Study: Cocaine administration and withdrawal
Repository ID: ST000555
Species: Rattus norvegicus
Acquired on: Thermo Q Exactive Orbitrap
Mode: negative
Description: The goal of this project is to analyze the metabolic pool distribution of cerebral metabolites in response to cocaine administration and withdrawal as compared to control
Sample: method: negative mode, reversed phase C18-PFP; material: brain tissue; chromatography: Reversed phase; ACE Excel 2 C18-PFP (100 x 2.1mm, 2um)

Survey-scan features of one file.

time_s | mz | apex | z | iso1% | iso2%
41 | 411.1 | 3.4e4 | - | - | -
41 | 310.1 | 3.3e4 | - | - | -
41 | 317.1 | 3.3e4 | - | - | -
41 | 277.0 | 2.7e4 | - | - | -
41 | 532.8 | 2.4e4 | - | - | -
41 | 328.1 | 2.3e4 | - | - | -
41 | 159.0 | 2.1e4 | - | - | -
41 | 85.0 | 2.1e4 | - | - | -
41 | 782.9 | 2.0e4 | - | - | -
41 | 674.8 | 1.8e4 | - | - | -
41 | 852.9 | 1.8e4 | - | - | -
41 | 720.7 | 1.8e4 | - | - | -
41 | 106.1 | 1.8e4 | - | - | -
41 | 386.9 | 1.6e4 | - | - | -
41 | 225.1 | 1.6e4 | - | - | -
41 | 861.4 | 1.5e4 | - | - | -
41 | 672.1 | 1.5e4 | - | - | -
41 | 763.1 | 1.5e4 | - | - | -
41 | 288.1 | 1.4e4 | - | - | -
41 | 235.0 | 1.1e4 | - | - | -
41 | 250.1 | 1.1e4 | - | - | -
42 | 222.1 | 3.7e4 | - | - | -
42 | 103.0 | 3.0e4 | - | - | -
42 | 321.0 | 2.7e4 | - | - | -
42 | 153.0 | 2.4e4 | - | - | -
42 | 347.9 | 2.4e4 | - | - | -
42 | 644.8 | 2.2e4 | - | - | -
42 | 232.1 | 2.2e4 | - | - | -
42 | 444.1 | 2.1e4 | - | - | -
42 | 262.1 | 1.9e4 | - | - | -
42 | 248.0 | 1.8e4 | - | - | -
42 | 133.1 | 1.7e4 | - | - | -
42 | 274.1 | 1.5e4 | - | - | -
42 | 340.1 | 3.1e4 | - | - | -
42 | 354.0 | 2.8e4 | - | - | -
42 | 157.1 | 2.1e4 | - | - | -
42 | 390.9 | 1.8e4 | - | - | -
42 | 231.1 | 1.7e4 | - | - | -
42 | 752.8 | 1.4e4 | - | - | -
42 | 541.9 | 1.3e4 | - | - | -
42 | 805.9 | 1.1e4 | - | - | -
42 | 121.0 | 3.0e4 | - | - | -
42 | 379.0 | 2.8e4 | - | - | -
42 | 369.2 | 2.7e4 | - | - | -
42 | 264.0 | 1.8e4 | - | - | -
42 | 338.1 | 1.5e4 | - | - | -
42 | 273.0 | 1.4e4 | - | - | -
42 | 695.0 | 1.1e4 | - | - | -
42 | 378.1 | 7.7e3 | - | - | -
43 | 543.9 | 4.1e4 | - | - | -
43 | 708.8 | 3.8e4 | - | - | -
43 | 676.0 | 3.7e4 | - | - | -
43 | 714.8 | 2.8e4 | - | - | -
43 | 866.7 | 2.1e4 | - | - | -
43 | 189.1 | 1.9e4 | - | - | -
43 | 698.6 | 1.8e4 | - | - | -
43 | 888.8 | 1.6e4 | - | - | -
43 | 873.8 | 9.4e3 | - | - | -
43 | 872.9 | 8.3e3 | - | - | -
43 | 882.5 | 2.8e4 | 1 | 45 | -
43 | 844.4 | 2.4e4 | - | - | -
43 | 709.4 | 2.3e4 | - | - | -
43 | 692.3 | 2.3e4 | - | - | -
43 | 96.1 | 6.6e3 | - | - | -
43 | 708.1 | 3.0e4 | - | - | -
43 | 669.9 | 2.9e4 | - | - | -
43 | 671.4 | 2.0e4 | - | - | -
43 | 690.1 | 1.2e4 | - | - | -
44 | 321.9 | 2.6e4 | - | - | -
44 | 876.0 | 1.2e4 | - | - | -
44 | 927.8 | 7.2e3 | - | - | -
44 | 523.2 | 2.1e4 | 1 | 23 | -
44 | 547.0 | 1.5e4 | 1 | 27 | -
45 | 281.0 | 3.2e4 | - | - | -
45 | 291.1 | 2.0e4 | 1 | 32 | -
45 | 323.1 | 1.7e4 | 1 | 26 | -
45 | 704.9 | 1.1e4 | - | - | -
45 | 438.2 | 9.6e3 | - | - | -
45 | 531.1 | 9.2e3 | - | - | -
45 | 522.2 | 7.4e3 | - | - | -
45 | 518.2 | 6.7e3 | - | - | -
45 | 247.1 | 2.6e4 | - | - | -
45 | 143.1 | 2.4e4 | - | - | -
45 | 682.3 | 2.1e4 | - | - | -
45 | 355.2 | 2.1e4 | 1 | 39 | -
45 | 439.1 | 1.9e4 | - | - | -
45 | 785.9 | 1.9e4 | - | - | -
45 | 953.9 | 1.9e4 | - | - | -
45 | 612.0 | 1.8e4 | - | - | -
45 | 697.0 | 1.8e4 | - | - | -
45 | 721.0 | 1.7e4 | 1 | 29 | 25
45 | 856.8 | 1.6e4 | - | - | -
45 | 423.1 | 1.4e4 | 1 | 37 | -
45 | 326.0 | 1.3e4 | - | - | -
45 | 215.1 | 1.0e4 | - | - | -
45 | 706.1 | 9.5e3 | - | - | -
45 | 456.0 | 9.4e3 | - | - | -
45 | 529.2 | 7.4e3 | - | - | -
45 | 354.2 | 2.2e4 | - | - | -
45 | 100.1 | 1.9e4 | - | - | -
45 | 220.0 | 1.8e4 | - | - | -
45 | 195.1 | 1.8e4 | - | - | -
45 | 283.1 | 1.5e4 | - | - | -
45 | 696.2 | 1.3e4 | - | - | -
45 | 142.1 | 1.1e4 | - | - | -
45 | 530.4 | 1.0e4 | - | - | -
45 | 394.1 | 9.8e3 | - | - | -
45 | 353.2 | 9.6e3 | - | - | -
45 | 707.0 | 8.5e3 | - | - | -
46 | 844.9 | 3.4e4 | 1 | 42 | 16
46 | 375.1 | 3.0e4 | - | - | -
46 | 378.9 | 2.4e4 | 1 | 28 | 24
46 | 440.8 | 1.9e4 | - | - | -
46 | 365.1 | 1.8e4 | - | - | -
46 | 318.1 | 1.1e4 | - | - | -
46 | 188.1 | 1.0e4 | - | - | -
46 | 484.9 | 2.5e4 | 1 | 19 | 12
46 | 658.1 | 1.5e4 | - | - | -
46 | 724.0 | 9.4e3 | - | - | -
46 | 538.2 | 7.1e3 | - | - | -
47 | 225.2 | 2.7e4 | 1 | 18 | 12
47 | 233.1 | 1.9e4 | 1 | 17 | 19
47 | 382.1 | 7.5e3 | - | - | -
47 | 443.1 | 7.8e3 | - | - | -
48 | 144.1 | 2.2e4 | - | - | -
48 | 648.1 | 1.2e4 | - | - | -
48 | 705.8 | 9.0e3 | - | - | -
48 | 278.1 | 4.2e4 | 1 | 17 | -
48 | 408.0 | 2.6e4 | 1 | 30 | 9
48 | 316.2 | 2.6e4 | - | - | -
48 | 351.0 | 1.7e4 | - | - | -
48 | 242.1 | 1.7e4 | - | - | -
48 | 196.1 | 1.4e4 | - | - | -
48 | 259.2 | 1.3e4 | 1 | 22 | -
48 | 649.2 | 1.1e4 | 1 | 32 | 21
48 | 448.0 | 9.9e3 | - | - | -
48 | 274.2 | 8.9e3 | - | - | -
48 | 302.2 | 7.7e3 | - | - | -
48 | 160.1 | 6.7e3 | - | - | -
49 | 239.2 | 1.6e4 | - | - | -
49 | 506.2 | 1.6e4 | - | - | -
49 | 216.2 | 1.5e4 | - | - | -
49 | 299.1 | 1.2e4 | 1 | 31 | 20
49 | 194.1 | 9.8e3 | - | - | -
49 | 267.1 | 9.7e3 | - | - | -
49 | 448.2 | 8.3e3 | - | - | -
49 | 296.2 | 7.5e3 | 1 | 34 | -
49 | 545.2 | 7.1e3 | - | - | -
49 | 601.1 | 2.2e4 | 1 | 23 | 12
49 | 756.8 | 1.7e4 | 1 | 43 | 24
49 | 262.1 | 8.7e3 | - | - | -
49 | 335.2 | 2.0e4 | 1 | 23 | -
50 | 256.1 | 3.6e4 | 1 | 13 | -
50 | 760.2 | 8.0e3 | 1 | 32 | -
50 | 839.2 | 7.0e3 | - | - | -
50 | 85.0 | 6.9e3 | - | - | -
50 | 383.2 | 2.9e4 | 1 | 18 | 7
50 | 424.6 | 1.4e4 | - | - | -
50 | 844.9 | 9.1e3 | - | - | -
50 | 705.0 | 6.9e3 | - | - | -
51 | 548.9 | 1.8e4 | 1 | 44 | -
51 | 425.1 | 1.6e4 | - | - | -
51 | 382.0 | 9.8e3 | - | - | -
51 | 886.1 | 8.7e3 | 1 | 20 | -
51 | 372.1 | 7.3e3 | - | - | -
51 | 951.0 | 6.8e3 | - | - | -
52 | 197.0 | 1.9e4 | - | - | -
53 | 770.1 | 1.7e4 | 1 | 39 | 10
53 | 325.2 | 8.1e3 | 1 | 30 | 28
53 | 292.2 | 7.2e3 | - | - | -
54 | 222.0 | 3.6e4 | 1 | 10 | -
54 | 215.1 | 1.3e4 | 1 | 18 | -
54 | 206.1 | 1.0e4 | - | - | -
54 | 558.1 | 1.0e4 | 1 | 23 | 14
54 | 276.0 | 8.8e3 | - | - | -
54 | 208.1 | 2.9e4 | 1 | 16 | 9
54 | 359.1 | 2.6e4 | 1 | 26 | 8
55 | 455.9 | 2.5e4 | 1 | 23 | 7
55 | 647.0 | 8.6e3 | 1 | 30 | -
55 | 386.9 | 3.5e4 | 1 | 22 | -
55 | 262.1 | 2.0e4 | - | - | -
55 | 108.0 | 6.7e3 | - | - | -
55 | 178.1 | 6.6e3 | - | - | -
56 | 763.2 | 1.6e4 | - | - | -
56 | 172.1 | 1.1e4 | - | - | -
56 | 838.2 | 9.9e3 | - | - | -
56 | 228.1 | 9.8e3 | - | - | -
56 | 288.1 | 6.7e3 | 1 | 31 | -
56 | 605.0 | 1.5e4 | 1 | 33 | 9
56 | 587.1 | 1.1e4 | 1 | 22 | -
56 | 839.2 | 9.7e3 | 1 | 40 | 15
56 | 710.9 | 7.1e3 | - | - | -
56 | 332.1 | 6.8e3 | - | - | -
57 | 318.1 | 1.6e4 | 1 | 20 | 12
57 | 874.0 | 9.3e3 | 1 | 44 | 20
57 | 260.1 | 8.3e3 | - | - | -
58 | 230.1 | 7.7e3 | - | - | -
58 | 422.2 | 7.0e3 | - | - | -
59 | 199.1 | 2.0e4 | - | - | -
59 | 222.1 | 1.9e4 | 1 | 17 | 9
59 | 294.1 | 1.4e4 | 1 | 17 | -
59 | 297.2 | 8.9e3 | 1 | 23 | -
59 | 353.9 | 6.9e3 | - | - | -
59 | 396.1 | 6.9e3 | 1 | 39 | 25
59 | 540.1 | 3.1e4 | 1 | 22 | -
59 | 333.1 | 1.7e4 | 1 | 15 | 30
59 | 482.3 | 1.4e4 | 1 | 27 | -
59 | 228.1 | 1.2e4 | - | - | -
59 | 229.2 | 1.1e4 | - | - | -
60 | 265.2 | 2.4e4 | - | - | -
60 | 346.1 | 1.6e4 | 1 | 16 | -
60 | 123.0 | 2.7e4 | 1 | 11 | 14
60 | 167.1 | 1.0e4 | - | - | -
60 | 290.1 | 7.2e3 | - | - | -
61 | 833.0 | 9.0e3 | - | - | -
61 | 205.1 | 7.5e3 | - | - | -
61 | 503.0 | 7.5e3 | - | - | -
61 | 949.1 | 1.9e4 | 1 | 45 | 15
61 | 187.1 | 1.2e4 | 1 | 22 | -
61 | 605.0 | 1.1e4 | 1 | 22 | 24
61 | 853.0 | 8.4e3 | 1 | 36 | -
61 | 871.1 | 7.1e3 | 1 | 30 | -
61 | 545.3 | 6.7e3 | 1 | 42 | -
61 | 263.1 | 6.6e3 | - | - | -
62 | 305.1 | 2.5e4 | 1 | 10 | 6
62 | 245.1 | 1.7e4 | 1 | 14 | -
62 | 357.1 | 1.5e4 | - | - | -
62 | 647.0 | 7.1e3 | - | - | -
62 | 971.2 | 9.4e3 | 1 | 32 | -
62 | 847.1 | 1.2e4 | 1 | 32 | -
63 | 111.0 | 2.5e4 | - | - | -
63 | 243.1 | 2.4e4 | 1 | 15 | -
63 | 255.2 | 1.5e4 | - | - | -
63 | 587.0 | 1.0e4 | 1 | 28 | -
63 | 372.1 | 3.4e4 | 1 | 23 | 11
63 | 858.1 | 1.7e4 | 1 | 33 | -
64 | 249.0 | 2.7e4 | 1 | 14 | 10
64 | 441.2 | 1.2e4 | 1 | 30 | 13
64 | 342.1 | 1.0e4 | 1 | 31 | 19
64 | 146.1 | 9.2e3 | - | - | -
64 | 163.0 | 8.6e3 | - | - | -
64 | 340.7 | 7.4e3 | - | - | -
65 | 817.0 | 1.3e4 | 1 | 32 | -
65 | 299.1 | 1.2e4 | - | - | -
65 | 310.1 | 7.8e3 | 1 | 27 | -
65 | 300.0 | 2.1e4 | 1 | 23 | 21
65 | 262.1 | 1.7e4 | - | - | -
65 | 345.0 | 9.4e3 | 1 | 19 | -
65 | 259.2 | 7.4e3 | 1 | 22 | -
65 | 154.0 | 7.2e3 | - | - | -
66 | 230.1 | 2.2e4 | - | - | -
66 | 976.0 | 2.2e4 | 1 | 42 | -
66 | 631.0 | 8.7e3 | - | - | -
66 | 926.2 | 7.3e3 | - | - | -
66 | 978.2 | 1.8e4 | - | - | -
67 | 767.0 | 1.4e4 | - | - | -
67 | 145.1 | 1.1e4 | - | - | -
67 | 217.1 | 1.0e4 | 1 | 21 | -
68 | 253.0 | 2.7e4 | - | - | -
68 | 121.1 | 2.4e4 | - | - | -
68 | 271.1 | 8.7e3 | - | - | -
68 | 242.0 | 1.3e4 | - | - | -
68 | 366.7 | 7.3e3 | 1 | 23 | -
69 | 413.2 | 2.3e4 | - | - | -
69 | 254.1 | 1.7e4 | - | - | -
70 | 849.0 | 7.0e3 | 1 | 33 | -
71 | 269.1 | 2.0e4 | 1 | 14 | -
71 | 309.1 | 1.8e4 | 1 | 21 | 8
71 | 358.2 | 8.8e3 | - | - | -
72 | 355.1 | 2.2e4 | 1 | 18 | -
72 | 168.1 | 1.8e4 | - | - | -
72 | 276.1 | 1.5e4 | - | - | -
72 | 346.0 | 1.4e4 | 1 | 16 | 7
72 | 995.9 | 1.2e4 | 1 | 61 | -
72 | 632.1 | 8.7e3 | 1 | 42 | 15
72 | 286.0 | 1.4e4 | - | - | -
72 | 322.2 | 8.7e3 | 1 | 34 | -
73 | 233.1 | 1.4e4 | 1 | 19 | -
73 | 577.2 | 2.1e4 | 1 | 25 | 11
74 | 300.1 | 9.2e3 | - | - | -
74 | 187.2 | 7.1e3 | - | - | -
75 | 963.0 | 3.5e4 | 1 | 49 | 15
75 | 925.2 | 2.2e4 | - | - | -
75 | 359.1 | 2.0e4 | 1 | 27 | -
75 | 216.1 | 1.1e4 | - | - | -
75 | 306.1 | 1.0e4 | 1 | 20 | 15
75 | 203.1 | 8.7e3 | 1 | 18 | -
75 | 167.0 | 6.8e3 | - | - | -
76 | 316.0 | 8.0e3 | 1 | 28 | -
76 | 361.1 | 7.4e3 | - | - | -
77 | 358.2 | 1.6e4 | - | - | -
77 | 494.2 | 3.7e4 | 1 | 37 | -
78 | 929.1 | 1.1e4 | - | - | -
78 | 191.1 | 8.4e3 | - | - | -
78 | 236.1 | 2.9e4 | - | - | -
78 | 446.9 | 1.9e4 | 1 | 13 | 4
78 | 329.1 | 1.7e4 | 1 | 26 | -
78 | 162.1 | 1.4e4 | - | - | -
78 | 277.2 | 9.7e3 | - | - | -
78 | 299.1 | 9.0e3 | - | - | -
79 | 466.0 | 1.5e4 | 1 | 43 | -
79 | 192.1 | 9.9e3 | - | - | -
79 | 205.2 | 7.9e3 | - | - | -
80 | 461.2 | 2.2e4 | 1 | 21 | 15
80 | 210.1 | 6.9e3 | - | - | -
80 | 335.1 | 1.4e4 | - | - | -
80 | 230.1 | 1.1e4 | 1 | 15 | -
81 | 413.3 | 9.4e3 | - | - | -
81 | 309.2 | 8.5e3 | 1 | 28 | -
81 | 396.2 | 7.6e3 | 1 | 43 | -
81 | 280.2 | 9.9e3 | - | - | -
82 | 342.2 | 2.2e4 | 1 | 24 | -
82 | 398.2 | 2.0e4 | - | - | -
82 | 215.1 | 1.2e4 | 1 | 24 | -
82 | 137.0 | 1.2e4 | - | - | -
82 | 275.2 | 1.1e4 | - | - | -
82 | 470.3 | 7.9e3 | 1 | 31 | -
82 | 504.3 | 7.8e3 | 1 | 50 | -
82 | 273.1 | 3.3e4 | - | - | -
82 | 370.1 | 2.2e4 | 1 | 20 | 18
82 | 491.2 | 6.8e3 | 1 | 32 | -
83 | 545.2 | 7.6e3 | - | - | -
83 | 841.4 | 1.2e4 | - | - | -
83 | 802.8 | 8.4e3 | - | - | -
83 | 930.8 | 6.8e3 | - | - | -
84 | 399.1 | 1.5e4 | 1 | 28 | -
84 | 148.1 | 1.4e4 | - | - | -
84 | 930.2 | 1.0e4 | - | - | -
84 | 401.2 | 3.8e4 | 1 | 24 | 7
84 | 661.9 | 3.5e4 | 1 | 33 | -
84 | 224.1 | 2.6e4 | - | - | -
84 | 188.1 | 2.3e4 | 1 | 20 | -
84 | 503.1 | 1.1e4 | - | - | -
84 | 358.2 | 2.0e4 | 1 | 29 | 16
84 | 815.6 | 9.1e3 | - | - | -
84 | 116.1 | 8.6e3 | - | - | -
85 | 352.2 | 1.1e4 | 1 | 30 | 17
85 | 272.1 | 8.0e3 | - | - | -
85 | 237.1 | 1.1e4 | - | - | -
85 | 433.3 | 1.1e4 | - | - | -
85 | 225.2 | 8.2e3 | - | - | -
85 | 269.2 | 7.6e3 | - | - | -
86 | 281.1 | 3.8e4 | - | - | -
86 | 738.8 | 1.7e4 | - | - | -
86 | 463.2 | 1.6e4 | - | - | -
86 | 481.1 | 1.3e4 | - | - | -
86 | 178.1 | 1.1e4 | - | - | -
86 | 469.0 | 9.9e3 | 1 | 36 | -
86 | 289.1 | 9.8e3 | - | - | -
86 | 384.1 | 8.3e3 | - | - | -
86 | 484.2 | 8.0e3 | - | - | -
86 | 197.1 | 7.6e3 | - | - | -
86 | 386.2 | 3.0e4 | 1 | 19 | -
86 | 155.1 | 1.7e4 | 1 | 10 | -
86 | 149.0 | 1.5e4 | 1 | 13 | -
86 | 176.1 | 8.6e3 | - | - | -
86 | 370.2 | 7.1e3 | - | - | -
87 | 329.0 | 3.5e4 | 1 | 18 | -
87 | 463.9 | 3.4e4 | 1 | 23 | 17
87 | 377.1 | 3.3e4 | 1 | 26 | -
87 | 374.0 | 3.0e4 | 1 | 21 | -
87 | 179.1 | 2.3e4 | 1 | 18 | 6
87 | 424.1 | 1.0e4 | - | - | -
87 | 174.1 | 7.3e3 | - | - | -
87 | 381.2 | 2.8e4 | 1 | 11 | -
87 | 404.2 | 2.0e4 | - | - | -
87 | 461.2 | 1.9e4 | - | - | -
87 | 298.1 | 1.1e4 | - | - | -
87 | 342.0 | 9.7e3 | - | - | -
87 | 173.1 | 8.2e3 | - | - | -
87 | 343.2 | 8.0e3 | - | - | -
87 | 310.1 | 1.8e4 | 1 | 28 | 13
87 | 547.3 | 6.8e3 | - | - | -
88 | 622.2 | 1.5e4 | 1 | 25 | -
88 | 302.1 | 1.3e4 | - | - | -
88 | 146.1 | 1.2e4 | - | - | -
88 | 88.1 | 9.4e3 | - | - | -
88 | 282.1 | 7.9e3 | - | - | -
88 | 140.1 | 7.5e3 | - | - | -
88 | 476.0 | 2.5e4 | 1 | 29 | -
88 | 380.2 | 2.5e4 | - | - | -
88 | 116.1 | 1.6e4 | - | - | -
88 | 435.2 | 1.0e4 | - | - | -
88 | 422.2 | 8.4e3 | - | - | -
88 | 231.2 | 6.7e3 | - | - | -
89 | 290.1 | 2.0e4 | 1 | 10 | -
89 | 160.0 | 2.7e4 | - | - | -
89 | 400.1 | 1.0e4 | - | - | -
89 | 355.1 | 1.0e4 | - | - | -
89 | 389.1 | 8.5e3 | 1 | 28 | -
89 | 317.2 | 6.7e3 | - | - | -
90 | 224.1 | 2.2e4 | 1 | 22 | -
90 | 453.2 | 2.2e4 | 1 | 49 | 13
90 | 272.2 | 1.4e4 | - | - | -
90 | 506.2 | 1.0e4 | 1 | 31 | 22
90 | 201.1 | 9.1e3 | - | - | -
90 | 236.1 | 4.1e4 | 1 | 17 | -
90 | 494.8 | 1.9e4 | 1 | 23 | -
90 | 483.8 | 1.6e4 | - | - | -
90 | 394.0 | 1.4e4 | - | - | -
